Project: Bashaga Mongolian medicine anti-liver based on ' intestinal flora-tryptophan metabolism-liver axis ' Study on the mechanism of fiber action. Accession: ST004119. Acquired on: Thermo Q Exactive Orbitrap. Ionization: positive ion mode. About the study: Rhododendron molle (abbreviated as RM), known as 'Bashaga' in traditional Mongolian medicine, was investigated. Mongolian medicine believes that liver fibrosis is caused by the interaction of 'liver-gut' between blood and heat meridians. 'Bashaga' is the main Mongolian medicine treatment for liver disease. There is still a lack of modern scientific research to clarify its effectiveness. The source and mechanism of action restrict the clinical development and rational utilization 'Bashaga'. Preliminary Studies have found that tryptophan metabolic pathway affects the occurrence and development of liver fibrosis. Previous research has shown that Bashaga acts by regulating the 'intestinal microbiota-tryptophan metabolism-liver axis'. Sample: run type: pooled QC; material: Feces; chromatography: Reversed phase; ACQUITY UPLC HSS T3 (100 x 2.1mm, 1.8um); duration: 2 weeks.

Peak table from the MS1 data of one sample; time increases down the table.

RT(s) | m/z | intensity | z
209 | 235.1332 | 9.0e5 | -
209 | 253.1438 | 8.7e5 | -
209 | 385.2206 | 8.0e5 | -
209 | 205.0863 | 6.3e5 | -
209 | 363.2171 | 6.3e5 | -
209 | 161.1328 | 5.9e5 | -
209 | 135.0808 | 5.7e5 | -
209 | 138.9956 | 5.3e5 | -
209 | 435.2863 | 5.3e5 | -
209 | 183.1019 | 4.8e5 | -
209 | 355.2482 | 4.7e5 | -
209 | 347.1857 | 4.6e5 | -
209 | 267.0430 | 4.5e5 | -
209 | 344.2800 | 4.4e5 | -
209 | 205.1227 | 4.4e5 | -
209 | 330.2641 | 4.4e5 | -
209 | 345.2276 | 4.1e5 | -
209 | 123.0809 | 3.2e5 | -
209 | 329.2116 | 3.1e5 | -
209 | 428.3013 | 3.0e5 | -
209 | 293.1382 | 3.0e5 | -
209 | 299.1849 | 2.9e5 | -
209 | 107.0497 | 2.9e5 | -
209 | 153.0549 | 2.9e5 | -
209 | 157.1015 | 2.7e5 | -
209 | 625.3602 | 2.7e5 | -
209 | 146.9806 | 2.4e5 | -
211 | 591.3183 | 2.4e6 | 1
211 | 291.1957 | 2.4e6 | 1
211 | 445.2337 | 2.1e6 | -
211 | 426.0638 | 1.6e6 | -
211 | 197.0812 | 1.5e6 | -
211 | 621.2927 | 1.5e6 | -
211 | 430.3169 | 1.4e6 | -
211 | 229.1438 | 1.1e6 | -
211 | 331.2483 | 1.0e6 | -
211 | 448.2803 | 1.0e6 | -
211 | 383.2048 | 9.5e5 | -
211 | 389.1601 | 9.0e5 | -
211 | 149.0601 | 8.4e5 | -
211 | 288.2174 | 8.4e5 | -
211 | 241.1437 | 7.9e5 | -
211 | 289.1801 | 7.6e5 | -
211 | 168.1022 | 7.5e5 | -
211 | 335.1857 | 7.5e5 | -
211 | 432.2965 | 6.5e5 | -
211 | 281.1750 | 5.7e5 | -
211 | 273.1688 | 5.6e5 | -
211 | 339.1797 | 4.4e5 | -
211 | 427.2315 | 4.0e5 | -
211 | 371.1133 | 3.5e5 | -
211 | 179.1433 | 3.2e5 | -
211 | 257.1751 | 3.0e5 | -
211 | 343.2120 | 3.0e5 | -
211 | 293.1750 | 2.8e5 | -
211 | 281.1385 | 2.7e5 | -
214 | 151.0757 | 9.1e5 | -
214 | 454.3285 | 3.2e5 | -
214 | 177.0913 | 3.2e5 | -
216 | 422.2755 | 2.5e6 | -
216 | 251.1281 | 7.7e5 | -
216 | 125.0965 | 4.1e5 | -
216 | 161.0600 | 2.4e5 | -
218 | 299.0918 | 2.6e6 | -
218 | 391.1391 | 1.8e6 | -
218 | 413.1211 | 1.7e6 | -
218 | 347.2432 | 1.6e6 | -
218 | 355.1180 | 1.5e6 | -
218 | 476.3008 | 1.2e6 | -
218 | 329.2326 | 1.0e6 | -
218 | 319.2270 | 9.4e5 | -
218 | 445.2952 | 8.5e5 | -
218 | 265.1801 | 8.5e5 | -
218 | 413.2519 | 8.5e5 | -
218 | 249.1124 | 8.3e5 | -
218 | 349.2012 | 7.4e5 | -
218 | 435.1656 | 7.0e5 | -
218 | 247.1696 | 6.7e5 | -
218 | 315.2321 | 6.1e5 | -
218 | 283.1908 | 5.6e5 | -
218 | 286.1441 | 5.6e5 | -
218 | 216.2325 | 5.5e5 | -
218 | 436.2691 | 5.4e5 | -
218 | 463.3052 | 5.3e5 | -
218 | 443.2796 | 5.2e5 | -
218 | 219.1746 | 5.1e5 | -
218 | 263.1282 | 4.7e5 | -
218 | 375.2647 | 4.6e5 | -
218 | 472.2428 | 4.5e5 | -
218 | 147.0807 | 4.3e5 | -
218 | 449.3266 | 4.3e5 | -
218 | 341.1957 | 4.2e5 | -
218 | 345.1338 | 4.0e5 | -
218 | 273.2214 | 3.8e5 | -
218 | 477.3215 | 3.7e5 | -
218 | 419.2425 | 3.6e5 | -
218 | 233.1175 | 3.4e5 | -
218 | 276.2043 | 3.2e5 | -
218 | 201.1276 | 3.2e5 | -
218 | 357.2064 | 3.0e5 | -
218 | 303.1957 | 2.9e5 | -
218 | 357.2636 | 2.7e5 | -
218 | 327.2896 | 2.3e5 | -
218 | 424.2803 | 2.3e5 | -
220 | 321.1811 | 1.8e6 | -
220 | 494.3113 | 1.7e6 | -
220 | 421.1498 | 1.3e6 | -
220 | 251.2008 | 1.2e6 | -
220 | 219.1383 | 1.2e6 | -
220 | 335.2220 | 1.1e6 | -
220 | 443.1318 | 1.0e6 | -
220 | 653.3069 | 8.3e5 | -
220 | 421.3067 | 7.6e5 | -
220 | 331.2271 | 7.0e5 | -
220 | 323.2583 | 6.8e5 | -
220 | 905.3946 | 6.8e5 | -
220 | 467.2764 | 6.6e5 | -
220 | 399.2724 | 5.7e5 | -
220 | 350.2416 | 5.2e5 | -
220 | 303.2320 | 5.1e5 | -
220 | 315.1958 | 5.0e5 | -
220 | 421.2588 | 4.8e5 | -
220 | 501.3197 | 4.8e5 | -
220 | 457.2952 | 4.6e5 | -
220 | 376.2119 | 4.5e5 | -
220 | 341.2693 | 4.4e5 | -
220 | 424.1967 | 4.4e5 | -
220 | 407.2055 | 4.3e5 | -
220 | 367.2486 | 4.0e5 | -
220 | 261.1488 | 3.6e5 | -
220 | 433.2210 | 3.0e5 | -
220 | 129.0702 | 2.7e5 | -
220 | 565.3712 | 2.4e5 | -
220 | 217.1591 | 2.3e5 | -
222 | 367.2100 | 2.5e6 | 1
222 | 413.3039 | 1.7e6 | -
222 | 517.3288 | 1.4e6 | 1
222 | 480.3176 | 1.4e6 | -
222 | 327.2169 | 1.3e6 | -
222 | 269.2113 | 1.1e6 | -
222 | 359.2696 | 9.3e5 | -
222 | 541.3487 | 8.8e5 | -
222 | 419.2914 | 8.6e5 | 1
222 | 411.2359 | 8.0e5 | -
222 | 363.1800 | 5.9e5 | -
222 | 405.1910 | 5.6e5 | -
222 | 305.2476 | 5.3e5 | -
222 | 567.1868 | 4.7e5 | -
222 | 430.2260 | 4.7e5 | -
222 | 305.1754 | 4.3e5 | -
222 | 901.3635 | 4.2e5 | -
222 | 297.2217 | 3.8e5 | -
222 | 379.2117 | 3.6e5 | -
222 | 430.3035 | 3.6e5 | -
222 | 393.2266 | 3.5e5 | -
222 | 268.1546 | 3.0e5 | -
222 | 415.2674 | 2.7e5 | -
222 | 455.2797 | 2.2e5 | -
224 | 222.1127 | 1.9e6 | -
224 | 345.1701 | 1.5e6 | -
224 | 137.0599 | 1.5e6 | -
224 | 163.0756 | 1.2e6 | -
224 | 181.0861 | 6.0e5 | -
224 | 602.2236 | 5.0e5 | -
224 | 399.1440 | 4.6e5 | -
224 | 321.1697 | 4.5e5 | -
224 | 363.3109 | 3.5e5 | -
224 | 343.1183 | 3.2e5 | -
224 | 275.1645 | 2.2e5 | -
226 | 315.1229 | 2.7e6 | -
226 | 146.0603 | 2.5e6 | -
226 | 432.2417 | 1.5e6 | 1
226 | 239.1280 | 9.2e5 | -
226 | 635.3076 | 8.0e5 | -
226 | 403.3532 | 7.2e5 | -
226 | 423.2757 | 5.0e5 | -
226 | 221.1176 | 4.7e5 | -
226 | 203.1069 | 3.9e5 | -
226 | 309.2790 | 3.6e5 | -
226 | 345.3005 | 3.5e5 | -
226 | 607.3130 | 3.2e5 | -
229 | 167.0705 | 2.5e6 | -
229 | 387.2532 | 1.8e6 | 1
229 | 405.2640 | 1.7e6 | 1
229 | 193.0863 | 1.2e6 | -
229 | 252.1233 | 1.1e6 | -
229 | 339.2532 | 9.9e5 | -
229 | 366.0774 | 9.9e5 | -
229 | 211.0968 | 8.7e5 | -
229 | 369.2425 | 7.1e5 | -
229 | 351.2319 | 6.3e5 | -
229 | 406.3797 | 5.8e5 | -
229 | 346.1650 | 5.7e5 | -
229 | 263.1645 | 5.4e5 | -
229 | 391.2100 | 4.6e5 | -
229 | 414.3077 | 4.2e5 | -
229 | 375.2168 | 3.8e5 | -
229 | 442.7117 | 3.7e5 | 2
229 | 357.2429 | 3.3e5 | -
229 | 503.2992 | 2.9e5 | -
